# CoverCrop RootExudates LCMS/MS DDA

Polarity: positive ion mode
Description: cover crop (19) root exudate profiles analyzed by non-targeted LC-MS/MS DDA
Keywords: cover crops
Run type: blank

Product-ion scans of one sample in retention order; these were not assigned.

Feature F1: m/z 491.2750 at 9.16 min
123.037: 31
223.101: 27
237.110: 45
253.115: 39
261.146: 31
262.149: 24
263.174: 31
276.210: 27
289.223: 29
319.149: 25
319.182: 33
319.202: 25
319.219: 28
333.210: 45
359.240: 26
369.093: 28
369.104: 56
377.229: 36
407.232: 24
409.107: 31
410.133: 60
429.334: 26
431.272: 100
433.267: 61
433.295: 26
451.266: 32
473.322: 62
474.341: 27

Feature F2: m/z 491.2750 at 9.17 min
111.126: 30
123.044: 30
181.084: 33
195.099: 42
207.101: 37
239.129: 33
261.146: 57
261.180: 29
263.163: 31
303.232: 51
317.207: 30
319.191: 44
319.201: 41
369.099: 61
391.248: 34
403.280: 29
410.138: 88
411.099: 28
420.128: 28
429.305: 33
429.335: 43
431.266: 46
431.289: 51
433.294: 100
451.238: 52
451.262: 39
473.286: 27
473.315: 60

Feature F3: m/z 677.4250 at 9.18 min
135.073: 31
141.167: 26
195.031: 31
222.078: 32
250.132: 30
251.133: 31
277.138: 41
289.173: 33
306.149: 29
323.142: 30
344.223: 48
347.164: 42
378.748: 55
393.134: 28
409.238: 33
424.240: 41
455.213: 30
463.321: 28
473.283: 49
519.351: 45
541.266: 29
541.314: 34
549.357: 56
603.382: 100
617.245: 35
617.368: 80
659.444: 27
660.382: 27

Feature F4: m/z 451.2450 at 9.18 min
123.042: 9
151.112: 7
161.098: 8
163.075: 14
179.107: 19
195.100: 17
203.112: 7
221.114: 34
221.126: 10
223.095: 32
235.125: 8
235.135: 24
251.176: 7
253.144: 7
255.126: 8
279.158: 100
280.158: 7
281.240: 7
333.204: 18
388.198: 8
391.248: 20
391.293: 8
411.119: 8
411.131: 6
411.227: 11
416.288: 10
433.286: 21
433.308: 7

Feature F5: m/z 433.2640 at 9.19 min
123.042: 25
123.084: 38
161.092: 26
181.083: 86
181.092: 45
203.112: 100
214.125: 27
224.990: 24
261.150: 60
267.041: 32
275.168: 30
279.165: 21
303.200: 22
319.200: 22
320.197: 25
333.215: 36
345.279: 94
346.284: 25
371.288: 21
373.226: 33
373.242: 38
374.248: 44
375.253: 83
376.266: 31
387.285: 39
415.256: 36
415.290: 69
416.296: 41

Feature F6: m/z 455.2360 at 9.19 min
72.092: 15
133.107: 12
135.109: 12
145.099: 11
167.946: 15
181.082: 13
183.070: 11
216.136: 14
228.105: 11
236.119: 24
273.148: 14
305.252: 14
319.063: 14
327.136: 75
327.150: 100
339.180: 18
339.205: 27
343.141: 12
350.943: 60
355.110: 20
393.232: 25
399.195: 30
400.209: 16
409.155: 11
414.241: 11
415.257: 19
419.192: 11
437.266: 13

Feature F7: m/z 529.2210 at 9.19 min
109.071: 35
111.089: 53
153.012: 34
153.092: 34
228.075: 41
233.114: 38
265.122: 88
298.143: 36
305.111: 100
309.187: 49
315.112: 42
321.190: 34
327.068: 35
334.251: 53
337.193: 34
375.208: 45
379.069: 34
382.310: 38
405.223: 41
412.240: 34
424.293: 69
439.292: 46
456.761: 50
467.306: 38
471.212: 45
482.939: 69
489.283: 35
491.709: 41

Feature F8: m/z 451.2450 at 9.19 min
123.041: 14
123.047: 15
155.066: 10
155.091: 13
157.111: 13
163.073: 17
179.104: 22
193.087: 9
197.091: 10
223.092: 12
223.145: 10
235.127: 15
241.164: 10
255.151: 12
255.164: 18
259.168: 10
279.157: 100
280.163: 21
307.208: 18
313.202: 36
319.226: 17
333.199: 12
391.289: 14
393.267: 15
394.228: 14
410.226: 9
433.296: 31
451.238: 45

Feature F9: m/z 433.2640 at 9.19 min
123.050: 20
123.085: 20
137.062: 21
167.089: 18
181.077: 30
181.086: 19
193.091: 37
203.105: 70
205.125: 18
221.118: 25
237.110: 19
261.156: 100
277.132: 18
277.185: 40
279.163: 69
295.154: 28
317.215: 18
335.227: 28
345.281: 83
346.309: 18
359.305: 18
371.300: 26
374.242: 18
375.212: 37
375.258: 61
387.284: 40
415.287: 36
416.284: 20

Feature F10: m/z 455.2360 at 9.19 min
109.101: 34
110.114: 16
121.104: 20
123.084: 36
137.066: 21
140.074: 17
157.069: 25
178.097: 23
234.185: 18
241.156: 26
268.132: 17
273.184: 19
310.158: 19
314.279: 40
327.138: 100
327.149: 39
328.149: 32
333.115: 24
349.210: 28
353.174: 18
353.198: 24
357.203: 37
377.191: 17
395.264: 33
413.272: 21
415.192: 23
415.218: 16
415.236: 23

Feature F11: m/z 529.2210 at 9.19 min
115.078: 23
123.089: 61
144.902: 25
191.179: 22
219.112: 23
223.099: 23
253.094: 90
265.050: 35
274.152: 28
279.132: 23
280.239: 25
305.099: 100
306.106: 35
320.227: 22
321.251: 29
343.180: 29
343.272: 42
383.155: 25
385.245: 46
407.173: 35
414.191: 26
448.227: 29
466.296: 37
469.255: 29
469.289: 34
483.257: 24
489.290: 25
512.401: 54

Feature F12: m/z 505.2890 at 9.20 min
149.100: 40
155.145: 39
161.099: 46
193.161: 49
221.114: 68
249.049: 33
263.171: 39
293.169: 41
304.148: 37
333.199: 66
335.191: 33
340.982: 57
351.218: 55
363.256: 44
364.234: 35
379.184: 37
391.254: 86
403.327: 43
424.150: 40
431.255: 37
443.349: 45
444.230: 35
445.259: 100
445.292: 76
446.299: 36
447.169: 33
447.306: 33
487.297: 63

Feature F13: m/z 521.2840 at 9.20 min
148.934: 46
161.097: 45
180.070: 55
193.085: 48
209.081: 46
210.101: 83
223.116: 50
235.125: 47
261.148: 76
278.222: 43
314.206: 55
327.241: 55
348.216: 48
349.184: 58
363.212: 63
368.234: 64
369.211: 51
380.217: 80
380.236: 58
384.265: 56
447.285: 49
447.307: 47
459.339: 45
461.289: 50
463.328: 97
477.338: 54
480.250: 79
504.340: 100

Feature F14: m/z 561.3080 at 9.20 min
123.080: 18
129.096: 10
147.126: 11
165.087: 11
166.129: 9
191.112: 12
193.058: 12
197.165: 16
209.125: 12
238.248: 11
249.138: 11
261.149: 11
293.199: 8
293.211: 9
349.172: 11
389.190: 11
424.243: 9
433.963: 9
436.280: 11
465.298: 8
503.301: 20
516.217: 9
521.156: 9
521.318: 16
525.328: 10
539.782: 12
543.310: 11
561.304: 100

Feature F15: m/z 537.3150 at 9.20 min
95.085: 20
138.095: 17
181.083: 21
223.089: 27
237.115: 28
247.184: 18
250.192: 24
277.151: 27
291.198: 19
321.232: 23
340.239: 41
349.198: 19
351.135: 19
399.182: 54
400.169: 23
407.275: 18
418.271: 24
427.304: 18
449.219: 28
459.308: 19
465.265: 23
477.270: 19
478.278: 30
478.334: 21
479.390: 29
493.177: 19
505.306: 40
537.317: 100

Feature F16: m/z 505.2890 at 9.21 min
123.046: 26
193.090: 18
221.115: 17
236.171: 13
237.106: 15
291.165: 16
293.176: 14
320.274: 14
333.210: 13
335.187: 20
336.211: 13
347.229: 14
351.176: 13
363.254: 14
417.301: 14
419.359: 15
422.308: 18
423.189: 13
425.190: 17
433.232: 24
445.239: 15
445.278: 69
445.299: 46
447.292: 18
465.226: 23
487.294: 19
487.314: 28
505.283: 100

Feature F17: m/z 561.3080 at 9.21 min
121.062: 35
161.102: 32
175.070: 37
195.064: 25
204.105: 26
209.087: 43
224.211: 28
252.132: 33
271.086: 41
277.133: 32
303.002: 25
335.182: 36
335.197: 32
349.241: 33
389.243: 48
405.194: 76
417.303: 27
418.803: 42
419.263: 46
427.220: 28
441.206: 26
447.231: 30
501.293: 25
501.321: 53
517.373: 28
519.275: 24
543.355: 100
544.233: 41

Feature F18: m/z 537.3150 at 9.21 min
69.051: 31
105.068: 11
124.076: 13
126.063: 13
219.141: 17
249.161: 13
263.165: 21
263.208: 12
265.135: 11
267.135: 11
277.129: 12
293.143: 30
299.216: 13
307.190: 16
347.311: 14
365.242: 12
366.269: 21
379.284: 20
405.263: 12
415.292: 19
449.286: 14
477.301: 23
478.341: 15
478.355: 13
503.342: 21
519.383: 20
520.371: 12
537.318: 100

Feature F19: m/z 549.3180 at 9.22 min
134.109: 40
135.118: 28
181.086: 26
188.161: 36
195.097: 26
223.098: 42
263.172: 30
303.198: 30
319.146: 23
319.193: 60
330.221: 23
335.236: 30
351.217: 25
363.182: 23
377.229: 43
391.265: 33
411.235: 25
431.267: 42
449.291: 30
489.291: 44
489.329: 100
490.340: 37
492.260: 27
503.288: 37
513.374: 29
531.307: 33
532.328: 28
532.344: 38

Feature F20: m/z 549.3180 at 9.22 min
109.102: 30
121.096: 34
157.101: 36
163.066: 30
179.114: 40
205.125: 36
207.067: 30
255.121: 57
262.149: 38
273.120: 35
319.186: 54
377.227: 100
378.276: 30
382.261: 37
384.211: 31
389.235: 30
397.310: 38
427.719: 62
435.266: 41
449.271: 45
449.289: 39
475.313: 37
481.288: 36
487.338: 32
489.339: 33
491.284: 40
517.299: 36
531.329: 32

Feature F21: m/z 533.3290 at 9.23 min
91.058: 54
153.063: 51
207.066: 33
223.089: 40
235.171: 45
237.159: 36
299.203: 60
309.181: 43
321.199: 33
333.201: 33
358.240: 57
377.232: 88
405.239: 38
420.267: 45
445.279: 35
452.118: 50
473.281: 58
473.326: 82
474.294: 36
498.544: 35
502.813: 39
515.263: 41
515.283: 52
515.323: 100
515.345: 68
516.304: 34
517.361: 32
525.212: 33

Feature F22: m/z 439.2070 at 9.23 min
95.088: 5
107.088: 4
123.076: 6
133.106: 8
137.099: 6
167.103: 6
175.111: 5
189.015: 4
223.092: 5
253.030: 4
262.099: 7
267.202: 12
281.049: 6
297.120: 4
317.147: 5
319.197: 5
331.141: 4
337.230: 5
357.151: 100
358.152: 13
362.304: 5
371.194: 5
375.266: 4
379.254: 4
385.204: 4
403.260: 21
411.202: 13
439.205: 14

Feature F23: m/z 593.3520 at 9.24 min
122.089: 15
125.057: 5
154.105: 8
222.121: 6
236.137: 6
264.147: 7
275.071: 5
279.231: 5
280.189: 12
281.139: 6
295.153: 7
307.150: 7
318.175: 6
318.188: 13
337.117: 6
365.246: 7
407.248: 7
409.264: 5
424.207: 5
439.197: 7
475.284: 7
491.379: 9
518.561: 5
531.444: 5
536.332: 5
568.288: 5
577.356: 5
593.346: 100

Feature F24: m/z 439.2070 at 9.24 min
62.985: 3
112.116: 4
137.102: 4
137.134: 4
151.109: 3
159.044: 3
167.111: 11
189.134: 3
221.134: 6
223.096: 3
224.095: 3
229.110: 4
239.158: 6
253.178: 3
275.160: 3
287.277: 4
338.276: 7
340.155: 3
351.224: 4
353.256: 3
357.149: 100
358.158: 3
382.169: 3
387.223: 3
393.327: 4
399.205: 9
403.285: 3
421.225: 3

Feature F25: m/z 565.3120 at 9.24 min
137.070: 19
177.095: 22
195.098: 18
235.126: 23
253.132: 24
261.121: 20
261.153: 37
263.169: 35
279.169: 19
293.149: 18
293.173: 25
319.195: 43
327.189: 20
337.192: 18
351.216: 23
353.200: 29
364.194: 18
386.018: 21
399.192: 19
435.270: 18
435.301: 18
477.366: 19
491.283: 21
505.321: 28
506.263: 23
506.327: 22
548.342: 31
565.312: 100

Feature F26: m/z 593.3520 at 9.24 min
180.072: 59
207.120: 51
220.119: 46
265.105: 71
269.166: 50
283.185: 51
293.172: 100
321.239: 79
349.182: 66
349.243: 54
351.178: 82
363.253: 84
405.956: 54
408.380: 49
409.230: 59
421.200: 97
422.126: 78
449.284: 68
461.298: 72
464.351: 59
473.320: 78
479.310: 68
479.345: 86
492.288: 62
493.255: 53
505.284: 51
511.252: 66
518.787: 53

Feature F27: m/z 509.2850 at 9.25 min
100.117: 14
109.107: 21
141.090: 11
153.052: 10
179.146: 20
183.063: 11
209.099: 10
223.141: 17
225.110: 10
239.089: 11
239.138: 15
277.184: 15
311.162: 12
319.182: 13
319.199: 11
335.232: 10
346.113: 10
359.190: 10
375.247: 14
377.222: 18
377.245: 17
378.228: 10
421.264: 18
447.290: 14
449.294: 33
449.319: 16
450.308: 19
509.292: 100

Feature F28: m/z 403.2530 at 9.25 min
93.072: 13
103.058: 12
153.125: 12
161.137: 22
177.028: 15
197.098: 19
208.068: 13
216.138: 27
225.108: 13
235.166: 10
243.101: 13
261.152: 17
277.180: 25
279.983: 11
301.215: 12
306.214: 13
315.232: 15
335.199: 12
343.188: 11
345.237: 27
346.243: 15
358.276: 12
363.138: 14
363.244: 100
363.257: 58
364.282: 34
368.291: 15
385.184: 13

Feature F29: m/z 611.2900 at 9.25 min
89.057: 51
105.072: 97
123.091: 64
144.077: 54
156.040: 64
193.081: 54
199.079: 100
212.180: 72
239.133: 77
240.071: 49
243.202: 46
249.191: 59
269.310: 100
319.111: 49
327.127: 46
338.252: 87
365.201: 98
371.106: 46
380.238: 72
399.140: 54
403.273: 52
423.281: 54
423.314: 54
424.219: 80
454.261: 87
463.344: 80
479.343: 61
551.372: 48

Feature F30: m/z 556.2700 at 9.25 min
123.084: 65
133.090: 39
159.114: 36
177.132: 57
204.112: 74
212.979: 67
217.054: 51
276.148: 36
279.098: 79
310.196: 42
329.143: 36
353.174: 89
363.138: 100
373.214: 53
378.225: 57
378.672: 43
386.244: 36
393.273: 40
424.250: 50
425.222: 37
430.228: 43
488.101: 50
493.224: 36
496.250: 65
496.312: 88
499.213: 39
512.222: 40
539.315: 81
